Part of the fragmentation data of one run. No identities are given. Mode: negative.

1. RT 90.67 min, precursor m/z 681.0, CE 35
<mass_to_charge>279.4 281.0 369.1 407.4 590.9 616.1 634.5 635.4 662.3 663.0</mass_to_charge>
<h>364 346 272 572 338 385 750 491 999 548</h>

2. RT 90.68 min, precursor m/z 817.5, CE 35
<mass_to_charge>529.8 537.3 538.4 561.3 562.2 585.6 672.5 714.1 772.3 800.2</mass_to_charge>
<h>73 698 999 199 250 115 70 88 102 98</h>

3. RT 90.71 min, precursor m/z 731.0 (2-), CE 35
<mass_to_charge>255.3 269.4 275.1 281.2 293.2 325.3 495.4 684.7 686.5 712.6</mass_to_charge>
<h>267 232 380 403 546 999 255 308 244 222</h>

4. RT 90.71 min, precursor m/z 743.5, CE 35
<mass_to_charge>255.3 278.3 279.5 507.2 508.2 509.4 681.0 701.2 709.4 726.9</mass_to_charge>
<h>56 83 126 194 409 378 999 51 55 71</h>

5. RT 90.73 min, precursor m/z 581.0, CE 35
<mass_to_charge>280.9 331.0 380.9 431.1 493.4 537.4 545.3 562.6 563.6 565.5</mass_to_charge>
<h>652 343 857 439 494 616 598 999 483 360</h>

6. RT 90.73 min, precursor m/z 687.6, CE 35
<mass_to_charge>428.2 605.3 606.2 642.5 643.6 644.4 648.4 665.7 667.9 670.6</mass_to_charge>
<h>28 20 26 999 34 47 25 24 23 132</h>

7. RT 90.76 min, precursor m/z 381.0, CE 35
<mass_to_charge>225.4 313.4 319.3 321.1 335.5 336.5 337.4 351.3 362.3 363.4</mass_to_charge>
<h>103 118 210 121 173 232 999 98 329 666</h>

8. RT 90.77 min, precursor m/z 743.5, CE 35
<mass_to_charge>256.4 278.3 279.3 413.2 507.4 508.3 509.4 680.9 701.1 724.9</mass_to_charge>
<h>65 54 53 74 149 372 530 999 42 51</h>

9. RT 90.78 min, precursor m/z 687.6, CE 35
<mass_to_charge>448.9 581.2 606.3 615.5 642.2 642.8 644.6 669.4 670.5 672.8</mass_to_charge>
<h>45 85 52 40 426 999 89 212 78 79</h>

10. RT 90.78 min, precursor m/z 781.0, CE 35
<mass_to_charge>447.3 450.0 649.8 659.6 707.3 735.6 760.2 762.5 763.1 764.0</mass_to_charge>
<h>247 380 222 252 442 245 524 999 364 430</h>

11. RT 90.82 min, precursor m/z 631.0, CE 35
<mass_to_charge>281.0 331.0 381.1 431.0 481.3 546.8 569.4 610.8 612.4 613.1</mass_to_charge>
<h>999 287 242 568 212 194 134 201 164 159</h>

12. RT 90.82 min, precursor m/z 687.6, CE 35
<mass_to_charge>399.5 479.6 559.2 600.1 603.2 625.7 641.7 664.2 669.3</mass_to_charge>
<h>34 25 24 21 47 22 999 21 96</h>

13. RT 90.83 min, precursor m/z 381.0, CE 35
<mass_to_charge>309.3 321.3 323.2 335.6 336.4 337.3 339.0 362.4 363.3 381.2</mass_to_charge>
<h>133 178 133 193 297 999 128 435 936 195</h>

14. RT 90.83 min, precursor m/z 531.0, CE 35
<mass_to_charge>267.5 280.9 331.0 381.1 447.3 486.4 496.4 511.0 512.4 513.2</mass_to_charge>
<h>462 696 560 731 377 384 655 469 999 742</h>

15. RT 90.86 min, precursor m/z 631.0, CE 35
<mass_to_charge>281.1 331.2 369.2 381.2 434.5 571.4 572.7 602.6 612.2 613.2</mass_to_charge>
<h>865 617 383 999 536 647 473 622 558 954</h>

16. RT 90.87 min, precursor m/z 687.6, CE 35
<mass_to_charge>576.9 641.7 651.4 667.1 668.1 669.4</mass_to_charge>
<h>21 999 25 31 32 44</h>

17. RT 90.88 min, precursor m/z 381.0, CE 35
<mass_to_charge>253.3 293.2 309.3 319.6 322.8 337.4 345.1 362.3 363.3 364.0</mass_to_charge>
<h>129 151 119 177 182 999 130 214 702 178</h>

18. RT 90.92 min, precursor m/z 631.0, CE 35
<mass_to_charge>281.1 331.1 381.1 431.1 569.6 585.3 587.4 610.6 612.9 613.5</mass_to_charge>
<h>339 514 999 578 515 541 329 455 278 361</h>

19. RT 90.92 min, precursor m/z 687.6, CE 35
<mass_to_charge>382.3 479.8 629.3 640.9 641.7 643.0 643.7 651.7 666.9 669.1</mass_to_charge>
<h>43 40 51 85 999 33 60 33 63 53</h>

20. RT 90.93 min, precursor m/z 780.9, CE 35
<mass_to_charge>331.1 427.4 495.5 646.7 656.6 690.6 723.5 736.9 762.4 763.1</mass_to_charge>
<h>366 201 442 161 309 240 169 385 999 327</h>

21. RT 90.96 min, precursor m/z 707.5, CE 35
<mass_to_charge>277.3 279.3 445.3 447.3 604.2 633.4 645.3 663.1 689.0 689.8</mass_to_charge>
<h>644 999 125 73 50 47 84 73 140 127</h>

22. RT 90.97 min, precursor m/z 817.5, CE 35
<mass_to_charge>255.5 279.1 537.4 538.4 561.3 562.4 649.1 771.0 773.6 798.6</mass_to_charge>
<h>54 74 999 131 410 51 43 32 64 56</h>

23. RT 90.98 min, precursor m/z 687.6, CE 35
<mass_to_charge>566.9 627.2 628.7 629.5 642.2 642.8 645.0 645.8 669.0 670.3</mass_to_charge>
<h>52 90 49 95 484 999 174 102 48 196</h>

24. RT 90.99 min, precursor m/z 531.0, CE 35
<mass_to_charge>280.9 379.1 380.8 455.1 485.0 495.5 499.5 511.1 512.2 513.4</mass_to_charge>
<h>500 186 533 245 231 251 242 225 999 513</h>

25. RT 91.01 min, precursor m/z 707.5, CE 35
<mass_to_charge>277.3 279.3 444.9 447.4 601.5 660.7 663.7 671.3 688.8 689.8</mass_to_charge>
<h>715 999 92 67 50 42 37 37 146 87</h>

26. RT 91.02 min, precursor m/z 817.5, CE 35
<mass_to_charge>537.3 538.4 561.3 562.2 579.2 752.9 773.5 797.1 798.9 799.6</mass_to_charge>
<h>999 64 533 60 24 26 46 55 32 33</h>

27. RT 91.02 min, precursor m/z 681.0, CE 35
<mass_to_charge>275.1 279.2 281.2 331.2 451.7 575.3 620.4 635.6 637.5 662.6</mass_to_charge>
<h>368 433 346 354 201 225 401 292 217 999</h>

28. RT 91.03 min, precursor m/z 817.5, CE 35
<mass_to_charge>537.3 538.3 539.4 561.5 562.4 771.4 772.5 800.5 801.1 809.4</mass_to_charge>
<h>999 812 269 584 269 96 360 107 107 109</h>

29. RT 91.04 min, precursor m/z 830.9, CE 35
<mass_to_charge>255.3 319.0 331.2 431.2 553.4 575.4 770.5 791.1 812.4 813.1</mass_to_charge>
<h>340 283 242 290 529 223 999 221 648 463</h>

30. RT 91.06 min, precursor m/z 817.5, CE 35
<mass_to_charge>536.8 537.5 538.4 561.4 562.4 579.4 743.4 757.3 773.4 799.2</mass_to_charge>
<h>114 999 85 570 56 41 31 27 37 71</h>

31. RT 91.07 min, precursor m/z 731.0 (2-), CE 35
<mass_to_charge>281.1 293.2 325.3 331.0 600.3 627.2 694.5 711.0 712.2 713.9</mass_to_charge>
<h>396 999 739 530 188 210 167 270 279 206</h>

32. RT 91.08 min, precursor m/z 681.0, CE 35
<mass_to_charge>280.9 331.0 381.0 594.5 621.2 634.6 637.5 662.3 663.1 663.8</mass_to_charge>
<h>682 511 758 999 615 404 512 802 385 435</h>

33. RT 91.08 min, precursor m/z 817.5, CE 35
<mass_to_charge>472.7 537.4 538.4 539.3 561.4 562.4 750.8 772.5 782.5 800.6</mass_to_charge>
<h>134 780 999 139 193 303 88 143 97 129</h>

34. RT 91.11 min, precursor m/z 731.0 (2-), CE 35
<mass_to_charge>255.3 281.0 293.3 325.3 581.4 630.4 684.9 712.3 713.2 714.1</mass_to_charge>
<h>305 449 534 999 252 227 378 246 378 358</h>

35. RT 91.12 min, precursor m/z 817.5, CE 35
<mass_to_charge>537.4 538.3 539.4 561.6 562.4 563.3 772.4 780.9 798.9 800.7</mass_to_charge>
<h>999 938 223 614 545 153 350 111 215 120</h>

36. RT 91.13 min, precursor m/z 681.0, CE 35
<mass_to_charge>279.2 281.0 431.2 520.2 596.8 603.3 620.9 635.1 644.7 662.3</mass_to_charge>
<h>715 544 387 340 510 319 579 280 355 999</h>

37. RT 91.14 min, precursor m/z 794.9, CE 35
<mass_to_charge>420.2 463.9 537.6 538.3 687.5 730.9 748.4 756.6 774.9 776.8</mass_to_charge>
<h>35 24 24 40 24 999 741 21 42 25</h>

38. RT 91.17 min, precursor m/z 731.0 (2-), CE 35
<mass_to_charge>255.4 281.1 293.3 325.3 331.0 423.4 431.2 684.3 685.7 712.4</mass_to_charge>
<h>753 496 525 999 700 348 295 380 313 663</h>

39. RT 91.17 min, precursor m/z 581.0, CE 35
<mass_to_charge>281.0 331.1 381.1 513.4 518.7 536.4 537.3 560.9 562.6 563.6</mass_to_charge>
<h>360 416 259 386 297 313 662 384 570 999</h>

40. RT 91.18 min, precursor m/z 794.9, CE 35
<mass_to_charge>420.5 538.6 562.7 731.0 733.9 748.5 750.9 774.9</mass_to_charge>
<h>24 63 39 999 26 624 41 26</h>

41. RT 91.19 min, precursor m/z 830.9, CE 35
<mass_to_charge>255.2 391.3 553.4 630.8 770.0 770.6 784.6 794.5 810.9 815.7</mass_to_charge>
<h>448 999 504 333 430 864 605 562 613 588</h>

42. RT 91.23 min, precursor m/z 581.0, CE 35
<mass_to_charge>281.0 381.2 519.3 523.5 534.3 536.3 537.3 560.9 563.0 563.6</mass_to_charge>
<h>599 633 421 329 324 765 658 486 999 717</h>

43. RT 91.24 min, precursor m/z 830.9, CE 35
<mass_to_charge>281.0 331.0 381.1 391.2 481.0 681.1 683.1 770.7 776.7 812.8</mass_to_charge>
<h>659 545 776 635 598 645 566 589 999 821</h>

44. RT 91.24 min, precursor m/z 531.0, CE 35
<mass_to_charge>276.9 281.1 331.2 381.2 453.2 473.2 485.2 487.5 512.3 513.3</mass_to_charge>
<h>294 673 819 580 282 390 553 322 443 999</h>

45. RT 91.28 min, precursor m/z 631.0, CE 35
<mass_to_charge>281.0 331.1 332.9 344.4 369.2 381.1 584.5 587.5 594.5 612.9</mass_to_charge>
<h>496 444 238 261 359 632 999 250 247 528</h>

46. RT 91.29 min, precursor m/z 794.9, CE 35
<mass_to_charge>510.4 537.4 538.4 731.0 734.6 748.5 775.2</mass_to_charge>
<h>21 35 33 999 33 156 24</h>

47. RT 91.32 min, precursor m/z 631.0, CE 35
<mass_to_charge>235.7 269.1 279.4 331.2 381.1 481.3 586.2 587.3 612.3 613.4</mass_to_charge>
<h>325 526 386 384 326 574 354 415 784 999</h>

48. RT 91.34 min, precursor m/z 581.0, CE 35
<mass_to_charge>281.2 331.0 381.1 512.0 535.5 536.5 537.3 561.1 562.4 563.3</mass_to_charge>
<h>184 239 160 154 316 294 139 224 601 999</h>

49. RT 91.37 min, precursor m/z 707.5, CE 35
<mass_to_charge>277.3 279.3 445.3 447.3 648.1 649.7 662.7 671.2 689.0 689.8</mass_to_charge>
<h>611 999 192 83 44 112 52 36 106 66</h>

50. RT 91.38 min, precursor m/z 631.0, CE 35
<mass_to_charge>281.0 331.0 369.3 381.1 431.1 457.4 481.1 585.0 594.3 612.3</mass_to_charge>
<h>796 490 509 636 809 357 642 780 426 999</h>

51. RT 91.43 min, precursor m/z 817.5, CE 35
<mass_to_charge>537.3 538.4 555.2 561.4 562.3 579.4 771.7 776.6 788.9 796.7</mass_to_charge>
<h>999 124 32 689 71 39 37 49 25 24</h>

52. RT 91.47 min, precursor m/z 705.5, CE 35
<mass_to_charge>275.2 277.4 279.3 445.3 447.1 607.1 660.9 661.5 671.5 689.4</mass_to_charge>
<h>51 658 999 128 79 42 46 73 68 166</h>

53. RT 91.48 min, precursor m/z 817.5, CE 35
<mass_to_charge>487.3 537.4 538.3 561.3 562.3 579.5 675.1 757.3 772.0 799.1</mass_to_charge>
<h>37 999 163 576 58 33 22 28 21 24</h>

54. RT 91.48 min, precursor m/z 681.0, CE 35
<mass_to_charge>281.1 331.1 380.8 449.6 480.9 634.6 642.9 662.4 663.1 663.7</mass_to_charge>
<h>200 250 250 196 220 434 275 999 272 362</h>

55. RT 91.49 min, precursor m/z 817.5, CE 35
<mass_to_charge>537.4 538.4 561.4 562.4 770.9 772.3 774.2 774.9 800.1 801.1</mass_to_charge>
<h>999 724 404 383 171 193 102 122 144 188</h>

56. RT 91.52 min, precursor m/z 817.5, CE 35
<mass_to_charge>279.4 537.3 538.3 555.9 561.3 562.4 579.3 757.4 799.0 799.9</mass_to_charge>
<h>59 999 142 31 712 50 82 29 82 34</h>

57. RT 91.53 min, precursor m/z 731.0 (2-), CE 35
<mass_to_charge>219.0 255.3 281.0 293.2 325.3 380.9 531.3 605.1 711.0 712.8</mass_to_charge>
<h>491 841 609 852 999 710 418 364 776 420</h>

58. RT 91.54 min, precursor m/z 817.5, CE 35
<mass_to_charge>537.3 538.4 539.3 561.3 562.4 563.6 621.1 772.2 774.0 800.5</mass_to_charge>
<h>832 999 249 679 594 275 127 406 97 126</h>

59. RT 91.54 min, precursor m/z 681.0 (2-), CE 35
<mass_to_charge>281.0 330.9 435.5 543.9 583.6 620.8 634.2 636.5 662.3 663.2</mass_to_charge>
<h>412 266 699 280 242 338 345 260 547 999</h>

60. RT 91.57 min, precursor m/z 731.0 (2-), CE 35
<mass_to_charge>255.1 293.2 325.3 331.1 369.0 381.1 423.4 493.2 712.5 713.4</mass_to_charge>
<h>232 356 999 360 229 384 250 311 436 281</h>

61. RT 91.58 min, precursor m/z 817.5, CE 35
<mass_to_charge>537.3 538.3 539.3 561.2 562.4 709.9 730.4 762.6 772.2 773.3</mass_to_charge>
<h>999 991 109 314 509 70 89 94 247 70</h>

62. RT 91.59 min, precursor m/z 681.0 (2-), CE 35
<mass_to_charge>250.2 277.2 381.1 418.2 419.3 600.8 605.9 618.4 661.0 662.5</mass_to_charge>
<h>638 349 400 353 313 365 378 365 336 999</h>

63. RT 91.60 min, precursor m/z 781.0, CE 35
<mass_to_charge>281.0 448.2 481.3 519.4 626.3 733.1 736.8 761.2 762.7 765.7</mass_to_charge>
<h>112 124 176 169 125 129 124 150 999 149</h>

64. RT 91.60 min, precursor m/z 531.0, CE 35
<mass_to_charge>281.1 331.0 347.2 463.2 469.1 485.7 486.6 487.3 512.2 513.2</mass_to_charge>
<h>599 439 421 578 633 671 652 348 999 697</h>

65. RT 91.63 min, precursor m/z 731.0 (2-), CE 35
<mass_to_charge>255.2 281.0 293.2 325.4 331.1 646.9 684.5 712.2 713.1 713.9</mass_to_charge>
<h>493 999 790 719 439 335 754 658 397 344</h>

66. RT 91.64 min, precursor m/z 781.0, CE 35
<mass_to_charge>318.9 380.8 538.4 642.7 694.4 722.6 744.4 757.9 762.4 763.2</mass_to_charge>
<h>276 331 321 278 292 352 547 320 999 491</h>

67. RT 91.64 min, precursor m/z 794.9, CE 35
<mass_to_charge>464.2 537.6 731.0 748.6 776.7</mass_to_charge>
<h>60 24 545 999 22</h>

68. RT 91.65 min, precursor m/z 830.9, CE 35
<mass_to_charge>315.4 553.4 771.0 784.3 789.7 790.9 792.3 794.4 811.1 813.2</mass_to_charge>
<h>404 615 833 999 399 826 827 784 777 414</h>

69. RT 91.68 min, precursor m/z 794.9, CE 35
<mass_to_charge>464.2 538.4 731.1 736.7 748.5 750.6 775.2</mass_to_charge>
<h>28 20 999 27 310 32 28</h>

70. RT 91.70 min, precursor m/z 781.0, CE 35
<mass_to_charge>531.1 606.7 634.7 656.4 695.3 736.4 740.9 743.9 762.5 763.6</mass_to_charge>
<h>120 123 141 134 129 110 201 280 999 531</h>

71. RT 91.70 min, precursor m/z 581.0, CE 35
<mass_to_charge>319.0 381.3 465.5 512.9 534.3 536.4 537.4 545.3 562.7 563.5</mass_to_charge>
<h>703 464 318 538 353 386 999 655 638 812</h>

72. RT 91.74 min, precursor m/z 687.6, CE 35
<mass_to_charge>574.3 627.3 629.6 641.6 643.7 651.6 667.0 669.3 671.4 676.9</mass_to_charge>
<h>30 70 48 999 30 32 51 112 47 31</h>

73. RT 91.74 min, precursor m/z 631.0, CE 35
<mass_to_charge>331.1 368.7 381.2 431.2 543.6 586.4 587.3 595.2 611.1 612.6</mass_to_charge>
<h>323 337 999 300 413 285 400 371 351 554</h>

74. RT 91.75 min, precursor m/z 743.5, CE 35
<mass_to_charge>277.2 279.2 414.4 507.4 508.4 509.4 681.0 699.1 725.1 727.5</mass_to_charge>
<h>68 49 46 216 430 512 999 46 53 50</h>

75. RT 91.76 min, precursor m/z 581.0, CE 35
<mass_to_charge>331.0 380.9 517.5 519.4 521.4 536.7 537.4 561.1 562.3 563.5</mass_to_charge>
<h>293 305 283 405 316 413 314 643 320 999</h>

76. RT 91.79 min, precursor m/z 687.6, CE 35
<mass_to_charge>395.4 603.8 627.3 641.6 643.3 647.7 667.3 669.1 670.3 671.5</mass_to_charge>
<h>25 30 23 999 34 24 34 75 61 30</h>

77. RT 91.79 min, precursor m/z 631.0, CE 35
<mass_to_charge>281.0 331.1 431.1 441.6 443.2 584.3 585.1 586.1 612.3 613.3</mass_to_charge>
<h>890 335 467 338 407 999 527 350 396 817</h>

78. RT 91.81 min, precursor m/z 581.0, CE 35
<mass_to_charge>281.0 381.2 518.5 519.4 521.8 523.1 536.2 537.5 562.5 563.4</mass_to_charge>
<h>558 240 516 625 373 261 521 369 664 999</h>

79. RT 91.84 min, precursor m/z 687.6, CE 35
<mass_to_charge>423.3 582.9 595.0 641.1 641.7 651.3 667.2 669.5 670.7 671.6</mass_to_charge>
<h>34 37 30 167 999 41 32 40 53 27</h>

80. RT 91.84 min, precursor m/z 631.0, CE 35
<mass_to_charge>255.4 269.2 315.4 331.0 381.1 430.9 584.3 594.6 611.0 613.3</mass_to_charge>
<h>392 403 341 708 369 979 999 382 448 839</h>

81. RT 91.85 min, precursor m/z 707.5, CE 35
<mass_to_charge>277.3 278.6 279.4 280.3 445.3 448.3 648.6 663.8 689.5 690.6</mass_to_charge>
<h>787 456 999 645 156 117 100 180 356 224</h>

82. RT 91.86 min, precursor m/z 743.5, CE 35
<mass_to_charge>277.4 278.4 279.2 280.3 507.4 508.3 509.4 681.0 726.9 727.7</mass_to_charge>
<h>65 99 92 55 222 582 461 999 61 82</h>

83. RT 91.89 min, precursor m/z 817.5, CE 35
<mass_to_charge>315.2 479.2 537.4 538.3 561.3 562.4 579.3 735.7 755.2 771.4</mass_to_charge>
<h>34 40 999 63 435 69 35 33 44 41</h>

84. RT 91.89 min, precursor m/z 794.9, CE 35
<mass_to_charge>419.4 731.0 748.6</mass_to_charge>
<h>22 999 186</h>

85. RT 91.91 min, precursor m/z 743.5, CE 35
<mass_to_charge>255.9 277.2 279.3 280.3 414.5 507.3 508.3 509.4 681.1 727.6</mass_to_charge>
<h>56 70 61 114 50 352 381 455 999 62</h>

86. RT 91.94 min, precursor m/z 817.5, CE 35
<mass_to_charge>473.9 486.4 537.4 538.3 555.4 561.3 562.4 771.2 796.7 799.6</mass_to_charge>
<h>30 24 999 100 46 554 92 74 33 79</h>

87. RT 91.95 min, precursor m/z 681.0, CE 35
<mass_to_charge>280.9 319.2 431.4 464.6 481.2 592.6 622.1 644.5 662.6 663.5</mass_to_charge>
<h>348 222 249 202 316 252 215 236 999 688</h>

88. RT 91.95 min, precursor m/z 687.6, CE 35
<mass_to_charge>300.8 550.4 581.1 584.7 592.2 633.2 642.6 652.5 668.6 670.4</mass_to_charge>
<h>34 35 53 57 52 33 999 49 159 203</h>

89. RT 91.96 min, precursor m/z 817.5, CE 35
<mass_to_charge>537.4 538.3 539.5 561.3 562.3 563.5 771.8 798.1 800.2 801.0</mass_to_charge>
<h>999 923 121 325 373 165 78 84 137 103</h>

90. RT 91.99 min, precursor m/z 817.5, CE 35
<mass_to_charge>537.3 538.4 555.2 561.4 650.3 771.2 773.5 777.0 789.4 799.7</mass_to_charge>
<h>999 141 58 525 31 30 41 31 29 47</h>

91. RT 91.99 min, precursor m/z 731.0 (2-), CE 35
<mass_to_charge>249.2 255.2 281.1 293.3 325.3 331.1 381.1 667.1 710.9 713.2</mass_to_charge>
<h>261 583 735 827 768 453 276 255 349 999</h>

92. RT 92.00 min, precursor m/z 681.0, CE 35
<mass_to_charge>255.3 275.2 279.2 331.1 634.6 636.8 658.0 661.8 662.8 663.5</mass_to_charge>
<h>425 356 511 836 999 392 364 460 959 406</h>

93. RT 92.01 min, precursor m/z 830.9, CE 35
<mass_to_charge>255.4 281.1 391.4 481.0 553.4 589.7 680.9 762.5 769.8 770.9</mass_to_charge>
<h>989 402 479 352 999 378 428 346 590 351</h>

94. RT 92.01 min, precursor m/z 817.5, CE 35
<mass_to_charge>537.3 538.5 555.6 561.3 562.4 772.3 774.9 798.2 800.0 801.5</mass_to_charge>
<h>683 999 136 380 320 199 120 156 213 101</h>

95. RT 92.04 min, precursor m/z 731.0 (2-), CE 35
<mass_to_charge>219.0 249.4 255.2 279.1 281.1 293.3 325.3 423.3 666.2 713.7</mass_to_charge>
<h>125 110 322 172 242 274 999 136 117 126</h>

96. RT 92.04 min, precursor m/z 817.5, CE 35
<mass_to_charge>537.3 538.4 539.1 539.8 561.3 562.4 563.4 750.4 799.9 800.8</mass_to_charge>
<h>588 999 266 83 409 507 161 85 113 95</h>

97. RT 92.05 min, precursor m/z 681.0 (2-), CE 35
<mass_to_charge>280.3 281.0 419.0 481.0 635.8 636.5 637.6 644.7 652.4 662.3</mass_to_charge>
<h>299 497 328 480 343 358 289 466 302 999</h>

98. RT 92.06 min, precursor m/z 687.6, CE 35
<mass_to_charge>560.4 581.1 606.0 614.6 629.7 642.6 644.4 649.0 652.2 670.4</mass_to_charge>
<h>25 76 61 65 29 999 31 44 39 89</h>

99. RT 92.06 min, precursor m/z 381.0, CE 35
<mass_to_charge>293.2 319.5 321.4 332.8 335.2 336.9 337.5 362.5 363.3 381.1</mass_to_charge>
<h>164 258 280 162 128 381 381 133 999 139</h>

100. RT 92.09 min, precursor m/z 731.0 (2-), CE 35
<mass_to_charge>255.4 281.2 325.3 381.1 431.1 581.1 662.6 685.4 686.6 712.5</mass_to_charge>
<h>306 739 999 497 156 224 215 159 299 312</h>

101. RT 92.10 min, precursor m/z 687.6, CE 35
<mass_to_charge>527.6 617.6 637.3 642.7 644.1 652.3 656.4 669.8 670.5 671.6</mass_to_charge>
<h>36 34 40 999 120 67 50 69 84 95</h>

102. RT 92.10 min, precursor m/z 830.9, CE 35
<mass_to_charge>269.1 391.3 553.3 571.4 589.1 621.5 770.4 792.6 810.9 812.7</mass_to_charge>
<h>265 406 740 327 381 404 999 491 413 490</h>

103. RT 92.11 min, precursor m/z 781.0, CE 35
<mass_to_charge>280.9 450.4 481.0 581.0 713.3 718.6 742.1 745.4 762.0 762.8</mass_to_charge>
<h>178 182 263 223 236 300 174 182 432 999</h>

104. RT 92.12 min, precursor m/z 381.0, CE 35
<mass_to_charge>297.2 313.3 319.3 321.3 335.2 336.6 337.4 362.5 363.3 366.8</mass_to_charge>
<h>123 145 244 154 127 109 659 294 999 112</h>

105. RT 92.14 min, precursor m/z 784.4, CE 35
<mass_to_charge>339.2 388.9 454.2 455.2 739.0 739.6 741.3 749.4 766.6 767.3</mass_to_charge>
<h>133 105 874 999 144 82 270 398 120 194</h>

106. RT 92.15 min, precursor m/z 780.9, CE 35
<mass_to_charge>301.0 381.2 423.1 478.5 674.4 734.4 735.2 737.0 762.5 764.3</mass_to_charge>
<h>168 284 237 223 437 328 271 600 999 172</h>

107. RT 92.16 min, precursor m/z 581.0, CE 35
<mass_to_charge>281.0 331.1 381.1 519.6 535.3 537.5 545.4 561.0 562.6 563.6</mass_to_charge>
<h>242 342 242 479 260 318 284 252 684 999</h>

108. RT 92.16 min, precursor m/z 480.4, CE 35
<mass_to_charge>169.0 281.1 331.1 412.4 418.8 435.0 436.6 462.4 463.5 464.4</mass_to_charge>
<h>284 201 416 225 418 267 345 999 753 316</h>

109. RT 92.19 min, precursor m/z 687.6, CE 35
<mass_to_charge>392.8 409.3 567.2 571.4 583.2 618.9 641.6 651.1 666.9 669.4</mass_to_charge>
<h>57 60 44 24 23 37 999 25 29 73</h>

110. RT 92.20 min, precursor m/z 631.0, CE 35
<mass_to_charge>218.9 281.1 331.2 368.9 381.1 431.2 584.2 594.0 601.4 612.4</mass_to_charge>
<h>370 366 738 378 752 728 999 377 398 879</h>

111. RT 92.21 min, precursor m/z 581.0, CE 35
<mass_to_charge>280.9 331.1 381.2 493.4 521.2 534.3 535.4 536.4 562.4 563.5</mass_to_charge>
<h>302 364 428 209 298 619 489 489 533 999</h>

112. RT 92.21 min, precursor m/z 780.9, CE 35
<mass_to_charge>241.4 381.3 495.3 712.9 734.4 736.6 760.8 761.8 762.7 763.7</mass_to_charge>
<h>95 96 119 98 228 336 128 147 999 146</h>

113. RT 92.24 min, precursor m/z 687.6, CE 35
<mass_to_charge>479.3 543.5 641.6 643.6 651.1 666.9 669.7 687.5</mass_to_charge>
<h>26 24 999 48 37 36 48 25</h>

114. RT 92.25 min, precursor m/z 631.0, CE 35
<mass_to_charge>219.0 279.4 331.2 381.1 431.1 574.6 584.6 586.1 612.4 613.3</mass_to_charge>
<h>167 170 667 258 193 197 203 299 999 465</h>

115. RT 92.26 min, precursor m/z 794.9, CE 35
<mass_to_charge>420.5 464.2 538.3 730.9 748.4 750.7 776.7</mass_to_charge>
<h>24 66 30 999 786 37 83</h>

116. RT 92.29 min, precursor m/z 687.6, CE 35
<mass_to_charge>261.3 325.3 429.5 485.5 641.6 643.0 666.9 669.0 671.1 687.7</mass_to_charge>
<h>32 59 32 37 999 48 72 57 32 50</h>

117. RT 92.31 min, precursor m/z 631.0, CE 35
<mass_to_charge>281.2 381.0 431.0 573.3 585.5 586.7 587.4 602.9 612.5 613.5</mass_to_charge>
<h>240 437 293 261 323 219 211 215 301 999</h>

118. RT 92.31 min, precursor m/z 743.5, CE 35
<mass_to_charge>255.3 279.1 280.3 415.0 507.4 508.3 509.4 681.0 709.3 727.4</mass_to_charge>
<h>90 74 72 127 92 430 336 999 39 118</h>

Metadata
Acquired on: LTQ-FT (Thermo Fisher Scientific)
Sample: blank injection
Data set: LC-MS analysis of parsley
Repository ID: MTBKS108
